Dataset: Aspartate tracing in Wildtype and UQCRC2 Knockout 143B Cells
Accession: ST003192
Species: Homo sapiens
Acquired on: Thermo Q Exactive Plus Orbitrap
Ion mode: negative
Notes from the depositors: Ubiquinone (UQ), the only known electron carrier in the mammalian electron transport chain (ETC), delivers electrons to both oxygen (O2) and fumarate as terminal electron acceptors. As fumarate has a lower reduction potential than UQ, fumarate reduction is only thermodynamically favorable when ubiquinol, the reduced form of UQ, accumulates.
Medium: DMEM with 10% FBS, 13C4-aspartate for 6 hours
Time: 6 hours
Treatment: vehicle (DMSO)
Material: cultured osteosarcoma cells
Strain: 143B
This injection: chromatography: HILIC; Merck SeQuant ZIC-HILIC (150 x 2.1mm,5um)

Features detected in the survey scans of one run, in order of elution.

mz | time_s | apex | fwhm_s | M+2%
192.910 | 6 | 2.7e4 | 17 | -
132.867 | 6 | 2.5e4 | 13 | -
132.055 | 8 | 1.8e5 | 6 | -
91.029 | 8 | 1.2e5 | 6 | -
105.044 | 8 | 6.4e4 | 6 | -
92.024 | 8 | 5.6e4 | 6 | -
118.040 | 8 | 5.4e4 | 4 | -
187.061 | 8 | 2.3e4 | 6 | -
108.020 | 11 | 6.4e4 | 7 | -
158.128 | 11 | 3.7e4 | 7 | -
139.112 | 11 | 3.0e4 | 69 | -
116.933 | 12 | 3.5e4 | 34 | -
207.138 | 12 | 2.6e4 | 6 | -
95.012 | 12 | 2.6e4 | 10 | -
196.902 | 12 | 2.3e4 | 10 | -
121.065 | 14 | 2.5e4 | 23 | -
157.115 | 15 | 9.8e4 | 6 | -
148.050 | 15 | 7.0e4 | 6 | -
144.065 | 15 | 3.4e4 | 35 | -
131.089 | 15 | 2.8e4 | 6 | -
195.102 | 15 | 2.6e4 | 17 | -
99.019 | 15 | 2.6e4 | 6 | -
187.061 | 15 | 2.6e4 | 20 | -
193.086 | 15 | 2.2e4 | 10 | -
149.008 | 17 | 3.3e4 | 36 | -
130.991 | 17 | 2.9e4 | 22 | -
129.037 | 17 | 2.5e4 | 9 | -
138.055 | 17 | 2.3e4 | 28 | -
96.976 | 20 | 3.1e4 | 71 | -
140.034 | 20 | 2.9e4 | 9 | -
133.086 | 20 | 2.5e4 | 38 | -
186.084 | 20 | 2.3e4 | 6 | -
78.958 | 21 | 3.3e4 | 32 | -
208.097 | 21 | 2.8e4 | 18 | -
92.020 | 21 | 2.7e4 | 13 | -
157.116 | 23 | 1.0e5 | 17 | -
158.128 | 23 | 3.4e4 | 6 | -
112.998 | 23 | 2.9e4 | 17 | -
157.057 | 23 | 2.8e4 | 28 | -
139.003 | 23 | 2.6e4 | 13 | -
126.030 | 24 | 2.4e4 | 15 | -
79.956 | 24 | 2.3e4 | 31 | -
121.039 | 25 | 2.0e5 | 10 | -
108.020 | 25 | 5.4e4 | 15 | -
126.018 | 25 | 2.7e4 | 9 | -
116.034 | 27 | 4.1e4 | 35 | -
82.040 | 27 | 3.9e4 | 16 | -
81.044 | 27 | 2.6e4 | 6 | -
85.064 | 27 | 2.3e4 | 7 | -
91.029 | 28 | 6.0e4 | 6 | -
186.121 | 28 | 2.8e4 | 12 | -
181.122 | 28 | 2.3e4 | 13 | -
125.899 | 30 | 3.7e4 | 7 | -
219.983 | 30 | 2.8e4 | 47 | -
137.059 | 31 | 1.4e5 | 10 | -
178.086 | 31 | 2.9e4 | 12 | -
128.070 | 31 | 2.8e4 | 16 | -
157.186 | 31 | 2.8e4 | 19 | -
166.086 | 31 | 2.4e4 | 16 | -
157.116 | 33 | 9.2e4 | 22 | -
207.138 | 33 | 2.7e4 | 16 | -
85.998 | 34 | 9.4e4 | 50 | -
186.084 | 36 | 2.5e4 | 7 | -
169.133 | 36 | 2.2e4 | 10 | -
93.037 | 37 | 4.0e4 | 6 | -
109.941 | 37 | 3.5e4 | 39 | -
158.128 | 37 | 3.4e4 | 9 | -
198.953 | 37 | 2.7e4 | 19 | -
108.020 | 39 | 5.3e4 | 12 | -
120.044 | 39 | 2.7e4 | 36 | -
93.036 | 40 | 3.9e4 | 7 | -
156.138 | 40 | 3.1e4 | 35 | -
164.107 | 40 | 2.7e4 | 13 | -
82.953 | 43 | 1.7e5 | 82 | -
142.094 | 43 | 3.0e4 | 23 | -
140.034 | 43 | 2.4e4 | 20 | -
149.096 | 43 | 2.2e4 | 28 | -
97.064 | 44 | 2.8e4 | 13 | -
121.039 | 47 | 1.8e5 | 15 | -
137.939 | 47 | 1.1e5 | 77 | -
157.116 | 47 | 9.4e4 | 25 | -
165.091 | 47 | 3.1e4 | 10 | -
157.058 | 49 | 2.9e4 | 26 | -
154.941 | 50 | 4.5e4 | 54 | -
93.036 | 50 | 3.5e4 | 13 | -
118.040 | 50 | 3.3e4 | 10 | -
144.065 | 50 | 3.2e4 | 12 | -
157.109 | 50 | 2.3e4 | 6 | -
107.035 | 52 | 1.5e5 | 9 | -
132.055 | 52 | 1.2e5 | 9 | -
91.029 | 52 | 7.5e4 | 10 | -
148.050 | 52 | 5.5e4 | 9 | -
134.035 | 52 | 4.7e4 | 7 | -
105.044 | 52 | 4.5e4 | 7 | -
121.051 | 52 | 4.0e4 | 9 | -
81.044 | 52 | 4.0e4 | 16 | -
150.066 | 52 | 4.0e4 | 7 | -
130.040 | 52 | 3.9e4 | 9 | -
82.040 | 52 | 3.3e4 | 7 | -
180.988 | 52 | 2.5e4 | 23 | -
